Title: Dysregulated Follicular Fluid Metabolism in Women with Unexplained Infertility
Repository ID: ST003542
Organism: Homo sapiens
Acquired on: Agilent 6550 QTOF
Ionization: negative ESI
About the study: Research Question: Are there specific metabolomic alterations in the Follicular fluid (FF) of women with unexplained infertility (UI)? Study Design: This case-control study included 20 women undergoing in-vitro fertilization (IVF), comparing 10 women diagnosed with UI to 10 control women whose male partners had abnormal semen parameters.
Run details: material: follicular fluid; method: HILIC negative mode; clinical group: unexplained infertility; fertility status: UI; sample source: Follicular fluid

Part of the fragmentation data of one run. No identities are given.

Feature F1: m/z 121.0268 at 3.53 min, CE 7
121.027 100

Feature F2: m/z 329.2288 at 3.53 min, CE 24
112.039 14
123.040 15
129.016 37
133.060 15
134.037 13
135.078 17
139.110 47
162.030 17
167.030 27
171.098 100
172.103 39
175.072 18
179.068 25
183.134 13
206.988 16
211.130 16
212.035 13
217.993 15
230.145 20
272.065 15
303.800 17
329.227 64

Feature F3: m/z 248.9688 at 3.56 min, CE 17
119.035 2
135.025 1
147.039 5
147.076 1
154.884 1
210.978 4
248.969 100

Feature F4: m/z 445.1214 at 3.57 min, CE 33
101.021 14
121.063 7
135.044 22
137.016 20
147.041 29
148.011 12
149.021 7
150.030 36
165.052 100
182.046 7
236.974 7
263.023 8
269.078 10
271.017 12
280.070 7
281.993 7
282.065 8
283.028 12
286.079 7
300.978 7
315.038 10
364.955 7

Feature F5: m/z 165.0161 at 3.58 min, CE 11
102.024 20
105.033 73
108.020 41
109.011 54
112.001 66
121.005 26
121.027 100
122.030 47
123.028 35
124.046 55
132.857 32
139.019 61
149.021 56
152.004 60
165.013 40

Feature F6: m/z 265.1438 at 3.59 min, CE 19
111.006 27
118.036 12
134.036 5
136.977 10
139.109 7
140.988 6
144.040 5
147.008 8
149.021 5
151.000 9
151.038 7
163.000 7
163.076 7
164.007 8
167.042 8
186.049 6
195.171 6
195.989 8
198.997 5
207.096 8
226.999 7
265.143 100

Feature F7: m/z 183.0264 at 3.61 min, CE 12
112.984 4
124.014 100
125.018 13
139.077 5
168.000 7
183.026 34

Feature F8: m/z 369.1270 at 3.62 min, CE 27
101.069 44
115.070 33
118.992 38
119.032 48
134.037 41
149.017 33
158.034 58
168.990 31
171.100 44
173.042 53
179.029 44
183.004 31
226.925 43
241.011 35
253.050 35
291.068 32
291.119 100
311.166 43
312.172 34
323.325 79
348.971 41
352.976 34

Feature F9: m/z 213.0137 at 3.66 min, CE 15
101.023 14
115.010 18
129.017 25
144.006 12
152.988 6
177.034 100
193.981 15

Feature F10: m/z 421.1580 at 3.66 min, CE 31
108.018 100
109.026 62
110.972 11
112.892 14
116.042 11
123.992 14
137.019 16
139.040 14
151.000 25
152.007 13
153.017 15
167.033 39
170.983 10
176.073 13
179.025 37
282.056 13
303.977 17
306.992 16
311.065 17
313.027 11
322.042 11
343.956 11

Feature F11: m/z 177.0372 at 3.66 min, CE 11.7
100.011 68
102.002 58
118.021 84
129.028 23
131.033 42
133.062 43
135.041 100

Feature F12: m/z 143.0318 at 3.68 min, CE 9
111.006 100
112.006 20
143.031 63

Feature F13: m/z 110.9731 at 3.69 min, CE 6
110.947 8
110.974 100
111.005 36

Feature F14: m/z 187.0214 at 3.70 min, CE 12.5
101.001 7
102.052 8
111.007 100
120.982 9
128.010 9
143.033 25
146.019 10
154.985 14
161.032 8
171.077 7
187.022 5

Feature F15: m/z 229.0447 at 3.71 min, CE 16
113.989 41
116.979 57
124.985 53
130.042 29
133.063 24
134.859 36
143.096 32
147.999 36
150.063 31
153.052 22
157.928 42
161.988 26
173.048 21
185.065 23
188.970 72
188.990 32
204.005 55
209.996 39
210.992 100

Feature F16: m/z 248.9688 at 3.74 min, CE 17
109.124 1
113.025 2
121.108 1
150.013 1
157.082 1
179.029 1
204.084 2
248.969 100

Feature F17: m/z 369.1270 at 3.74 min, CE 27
111.003 66
121.047 48
123.995 42
137.023 39
139.101 38
153.048 100
165.025 37
202.992 62
207.001 39
208.908 38
220.070 36
221.151 35
223.966 35
225.987 39
254.981 39
255.064 42
278.038 43
297.954 58
324.327 54
330.982 46
332.969 38
342.973 41

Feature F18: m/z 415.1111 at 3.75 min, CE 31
101.020 18
110.973 17
111.005 16
111.079 15
123.041 22
134.032 29
135.043 100
145.030 15
162.836 23
165.051 75
166.037 15
166.057 16
209.045 15
217.104 14
255.055 20
266.977 24
271.093 57
295.022 22
308.082 14
311.054 16
331.116 54
333.127 15

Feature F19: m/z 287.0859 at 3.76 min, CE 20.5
102.027 27
110.971 61
111.003 31
117.035 67
119.009 60
129.016 64
130.985 33
135.998 63
142.872 38
150.094 48
184.012 100
188.014 43
200.012 34
218.981 40
225.150 58
227.991 45
238.995 29
255.059 30
269.038 59
269.996 42
270.971 52
271.080 64

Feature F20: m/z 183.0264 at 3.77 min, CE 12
111.009 6
112.984 6
124.014 100
125.018 19
126.011 6
139.075 5
168.003 5
183.027 26

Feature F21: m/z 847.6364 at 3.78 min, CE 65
168.040 100

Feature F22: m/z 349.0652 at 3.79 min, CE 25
132.986 41
140.003 57
172.071 39
173.994 46
192.964 38
195.026 59
195.061 72
202.987 50
207.061 100
221.080 59
225.067 38
235.055 60
248.966 72
259.992 57
265.979 42
269.029 38
269.042 50
270.044 44
290.964 43
291.989 61
310.967 100
328.960 43

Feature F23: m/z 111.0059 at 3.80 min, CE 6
110.974 100
111.006 21

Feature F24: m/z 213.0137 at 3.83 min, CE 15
101.023 55
101.045 83
129.009 100
131.020 42
170.014 16
196.989 45
213.014 38

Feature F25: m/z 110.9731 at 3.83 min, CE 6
110.972 100
111.005 16

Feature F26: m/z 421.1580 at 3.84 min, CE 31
108.018 100
109.027 65
110.972 63
113.023 64
123.006 34
123.041 45
126.999 30
128.987 28
137.020 56
139.035 55
141.030 31
157.050 54
167.031 38
204.983 46
225.069 40
252.983 30
257.992 33
262.988 32
281.062 46
375.008 33
378.083 30
383.346 31

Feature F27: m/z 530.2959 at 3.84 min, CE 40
224.064 9
255.229 100
256.233 19

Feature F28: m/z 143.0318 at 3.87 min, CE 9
111.007 100

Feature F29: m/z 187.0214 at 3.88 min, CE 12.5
100.046 14
108.017 15
111.006 100
118.990 14
121.005 14
123.084 9
125.095 22
130.021 10
140.992 19
143.019 8
143.034 15
143.989 15
145.023 6
146.020 25
161.033 20
174.028 20

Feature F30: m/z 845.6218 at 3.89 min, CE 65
168.040 100

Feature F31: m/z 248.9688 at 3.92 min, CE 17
125.060 1
135.045 1
162.991 1
248.969 100

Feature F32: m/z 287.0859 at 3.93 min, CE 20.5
105.024 58
108.989 25
109.979 85
110.054 52
110.972 58
112.009 88
113.000 91
113.067 17
133.065 58
152.003 57
158.987 100
185.018 50
206.980 25
217.120 21
230.982 97
231.070 90
237.053 53
243.058 21
244.953 74
246.042 19
271.085 43
273.049 47

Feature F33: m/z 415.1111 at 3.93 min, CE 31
110.021 21
113.020 14
115.044 21
119.011 16
133.026 17
135.043 100
136.042 20
165.051 70
171.064 14
191.071 17
207.998 18
255.059 17
261.962 17
264.006 17
271.093 75
280.983 17
316.127 16
326.979 16
337.341 14
345.215 22
352.990 18
379.170 14

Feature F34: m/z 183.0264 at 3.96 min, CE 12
111.001 5
116.996 6
117.995 4
122.982 4
124.013 100
125.018 8
135.998 5
139.056 7
141.030 5
150.996 12
164.985 5
183.025 24

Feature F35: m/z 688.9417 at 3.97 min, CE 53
110.973 100
118.988 73
135.025 31
136.990 33
137.036 40
139.049 28
150.048 30
154.988 28
163.040 34
168.039 35
168.985 35
188.989 38
195.107 37
228.983 29
242.974 38
272.060 28
311.090 49
361.979 32
373.036 35
521.975 30
522.998 36
629.998 28

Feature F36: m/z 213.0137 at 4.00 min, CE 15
101.020 22
118.025 66
119.033 44
126.055 21
129.019 100
155.070 30
169.083 36
177.035 46

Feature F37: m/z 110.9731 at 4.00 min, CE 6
110.952 25
110.972 100
111.043 10

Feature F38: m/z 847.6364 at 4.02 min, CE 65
168.040 100

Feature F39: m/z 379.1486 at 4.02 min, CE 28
101.018 12
105.032 20
107.047 11
131.032 9
134.034 36
135.041 100
136.039 11
150.027 16
165.052 36
211.202 8
219.023 13
232.981 9
239.063 10
240.930 10
256.145 9
263.093 8
265.139 13
271.092 21
291.992 9
325.181 20
360.977 8
361.029 9

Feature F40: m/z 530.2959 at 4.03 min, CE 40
168.040 5
224.065 17
255.228 100
256.231 22

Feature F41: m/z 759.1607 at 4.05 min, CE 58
117.031 5
119.048 6
145.027 28
163.036 9
268.035 4
269.041 100
270.043 14

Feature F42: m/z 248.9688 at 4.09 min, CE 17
102.943 2
135.017 1
159.025 2
162.073 1
165.016 1
188.984 2
230.992 2
248.968 100

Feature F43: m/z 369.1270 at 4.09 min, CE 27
101.023 42
139.035 26
165.051 25
173.043 66
178.996 26
179.024 60
182.043 81
188.988 70
211.022 26
220.985 100
222.011 43
222.982 34
226.920 50
234.979 38
238.986 73
242.993 32
295.998 28
297.074 33
297.142 68
304.979 41
323.315 47
331.008 33

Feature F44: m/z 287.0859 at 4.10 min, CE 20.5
108.112 93
108.992 44
110.969 62
129.088 36
130.990 76
146.023 33
192.983 45
195.093 45
204.040 98
206.980 39
208.983 48
211.133 42
219.022 32
228.960 58
239.981 60
241.997 80
243.999 77
248.992 100
266.986 55
267.998 64
268.037 34
271.085 56

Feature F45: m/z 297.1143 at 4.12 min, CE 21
101.017 43
132.002 40
135.039 44
137.006 79
137.019 100
137.059 65
155.023 35
162.044 41
164.993 51
175.003 35
183.007 63
188.993 39
191.001 52
199.990 39
209.039 69
218.034 41
239.986 66
256.005 50
256.028 47
257.038 46
279.006 35
284.032 38

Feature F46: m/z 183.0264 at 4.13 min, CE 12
106.004 9
111.004 4
124.013 100
125.015 14
139.060 6
183.027 35

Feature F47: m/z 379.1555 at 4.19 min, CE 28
108.899 100
110.896 95
127.982 46
128.005 29
130.954 44
137.059 57
148.945 26
165.052 48
181.005 43
181.046 32
188.979 27
192.986 38
201.111 38
203.007 34
227.071 31
234.014 28
256.066 33
269.047 29
280.976 45
325.180 29
338.987 56
351.010 33

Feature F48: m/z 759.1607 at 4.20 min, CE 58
108.899 5
117.030 5
119.047 10
145.026 33
163.036 10
268.034 6
269.041 100
270.044 16

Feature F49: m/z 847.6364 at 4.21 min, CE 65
168.040 100
169.041 6

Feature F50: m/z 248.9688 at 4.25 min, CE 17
178.019 3
216.986 2
228.986 2
248.968 100

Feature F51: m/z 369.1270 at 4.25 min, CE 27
112.892 19
118.927 100
120.926 35
127.994 14
128.008 33
136.979 22
137.986 19
162.022 19
191.029 28
207.065 17
234.995 22
246.107 17
265.003 25
279.264 19
286.991 17
287.041 16
290.986 16
297.137 27
311.005 14
328.966 15
349.927 22
350.977 20

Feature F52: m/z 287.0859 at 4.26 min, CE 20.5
108.899 54
109.026 78
112.981 60
118.926 52
126.012 54
147.005 43
148.019 36
154.975 49
159.041 63
178.987 43
179.024 32
182.987 43
204.986 35
219.997 62
228.038 45
228.986 32
230.004 35
243.026 43
243.189 39
268.022 100
270.008 43
272.026 35

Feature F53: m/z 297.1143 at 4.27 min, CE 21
112.976 44
113.032 47
137.024 100
151.000 30
166.990 29
183.004 35
185.017 33
190.004 31
204.015 27
209.010 35
212.979 52
226.988 28
231.027 30
251.109 29
253.253 86
254.053 28
265.039 70
276.987 40
278.991 47
279.957 31
279.991 34
284.003 58

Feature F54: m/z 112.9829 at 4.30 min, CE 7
112.892 100

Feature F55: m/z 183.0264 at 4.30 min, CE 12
111.038 7
124.014 100
125.016 9
138.014 5
139.055 5
140.076 4
183.025 40

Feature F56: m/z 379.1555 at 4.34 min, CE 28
112.985 15
128.007 27
128.957 100
130.941 7
135.041 5
137.055 5
137.913 11
151.024 8
156.993 8
174.051 9
205.155 8
209.044 8
224.989 9
226.155 6
231.173 11
239.063 5
249.980 13
259.991 9
274.986 6
283.991 9
319.007 5
363.188 7

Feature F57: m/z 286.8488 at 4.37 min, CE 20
118.927 100
119.014 36
126.998 20
129.008 19
145.025 10
149.093 19
169.093 14
173.927 17
178.982 19
179.033 13
180.997 27
183.945 51
191.029 20
202.993 17
204.005 15
213.072 10
225.009 18
226.988 15
232.981 10
267.024 18
268.036 51
268.973 27

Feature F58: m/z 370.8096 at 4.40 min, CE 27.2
118.927 100
120.925 30
128.007 18
128.941 7
128.957 17
135.044 8
136.046 9
165.053 7
175.021 5
304.991 7

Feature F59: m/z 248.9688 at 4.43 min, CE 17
120.050 2
122.976 2
130.988 1
136.010 2
143.030 1
149.012 1
181.024 2
183.968 3
191.987 1
195.055 1
248.968 100

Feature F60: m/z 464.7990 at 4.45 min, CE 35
128.957 100
130.952 6
268.033 6
